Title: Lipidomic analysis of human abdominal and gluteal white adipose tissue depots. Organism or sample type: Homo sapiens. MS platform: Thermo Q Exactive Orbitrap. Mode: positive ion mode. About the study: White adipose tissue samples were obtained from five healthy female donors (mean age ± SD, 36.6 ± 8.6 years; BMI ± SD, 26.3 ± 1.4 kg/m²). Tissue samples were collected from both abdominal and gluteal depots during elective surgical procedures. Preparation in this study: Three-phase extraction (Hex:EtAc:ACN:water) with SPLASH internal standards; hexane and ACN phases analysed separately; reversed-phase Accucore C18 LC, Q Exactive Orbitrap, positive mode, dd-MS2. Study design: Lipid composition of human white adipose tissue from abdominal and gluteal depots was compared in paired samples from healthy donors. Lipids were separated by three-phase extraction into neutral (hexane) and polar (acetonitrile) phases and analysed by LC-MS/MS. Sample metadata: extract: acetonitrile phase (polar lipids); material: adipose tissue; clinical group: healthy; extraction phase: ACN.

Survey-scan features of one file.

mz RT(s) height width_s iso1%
470.4215 461 1.0e5 59 -
640.8354 461 7.2e4 32 -
692.8364 461 7.0e4 136 -
295.2128 461 5.7e4 67 -
725.5221 461 5.3e4 56 -
615.4891 461 4.8e4 27 -
661.5294 463 3.7e5 13 50
425.3638 463 1.9e5 51 31
378.9015 463 6.7e4 88 -
281.2117 463 6.4e4 59 -
269.1754 463 6.2e4 96 -
507.1392 463 5.8e4 61 -
256.9627 463 5.5e4 91 -
307.1908 466 9.5e4 139 -
865.7697 466 5.8e4 16 -
497.4251 466 4.5e4 48 -
506.4220 469 2.4e5 37 35
514.4101 469 5.7e4 40 -
453.3990 469 4.6e4 27 -
461.3638 471 4.3e5 37 -
414.4316 471 2.2e5 37 34
790.5603 471 1.5e5 16 67
499.3208 471 1.1e5 37 43
337.2744 471 7.0e4 19 -
514.8774 471 5.7e4 146 -
730.5255 471 4.9e4 16 -
760.8238 471 4.6e4 35 -
687.5450 474 1.5e5 24 38
558.8584 474 5.7e4 24 -
479.2627 474 5.4e4 40 -
349.0609 474 4.5e4 29 -
351.1000 477 1.5e5 158 -
352.3581 477 8.7e4 32 -
417.3467 477 6.8e4 48 -
561.1111 479 4.1e4 11 -
808.5141 482 4.3e5 11 -
423.1998 482 2.2e5 168 -
704.0111 482 6.1e4 27 -
409.2725 482 5.7e4 53 -
427.6000 482 5.6e4 43 -
579.4277 482 5.2e4 32 -
615.4886 482 4.5e4 19 -
854.5710 485 3.8e5 13 60
490.4024 485 1.4e5 11 -
584.3808 485 7.4e4 56 -
446.3487 485 6.7e4 144 -
655.5722 485 5.6e4 80 -
804.5553 487 4.5e5 35 49
545.3827 487 1.9e5 16 -
802.5968 487 1.7e5 40 56
568.4585 487 1.1e5 16 -
892.7976 487 6.4e4 114 -
666.4532 487 6.0e4 16 -
420.2968 487 5.1e4 16 -
881.5166 490 6.2e5 11 54
929.5143 490 5.9e5 11 51
859.5344 490 5.7e5 11 -
530.4427 490 3.8e5 16 32
903.5023 490 2.9e5 11 -
356.2889 490 1.7e5 21 -
372.1367 490 1.1e5 369 -
686.1832 490 8.9e4 11 -
509.3251 490 6.8e4 19 -
513.4200 490 6.0e4 96 -
638.5732 490 5.6e4 56 -
294.2412 490 4.9e4 19 -
760.5840 490 4.7e4 24 -
260.1578 490 4.5e4 21 -
762.5446 493 1.4e5 19 47
834.5304 493 1.2e5 21 -
475.3803 493 8.9e4 51 -
562.5682 495 3.2e5 16 37
259.1909 495 5.8e4 61 -
663.4553 495 5.4e4 80 -
734.4982 498 3.6e5 13 43
467.3177 498 3.1e5 16 29
462.3624 498 2.5e5 16 -
445.3358 498 1.2e5 16 -
766.5412 498 1.0e5 11 -
356.3893 498 5.9e4 29 -
784.5140 501 4.1e5 11 48
852.5576 501 2.0e5 13 -
879.5776 501 1.7e5 19 -
601.5235 501 1.3e5 94 -
497.3617 501 1.2e5 37 -
341.2694 501 6.0e4 72 -
546.4893 503 2.2e5 45 41
765.5146 503 1.5e5 13 -
776.5796 503 7.5e4 19 -
558.4029 503 6.6e4 99 -
726.5051 506 2.5e5 16 41
675.4847 506 1.2e5 11 -
476.3086 506 5.5e4 85 -
520.3336 506 5.3e4 48 -
865.7690 506 5.1e4 29 -
576.4667 509 4.4e5 19 40
569.3647 509 2.9e5 16 36
742.5391 509 1.8e5 21 50
776.5216 509 1.1e5 13 -
417.3464 509 7.4e4 56 -
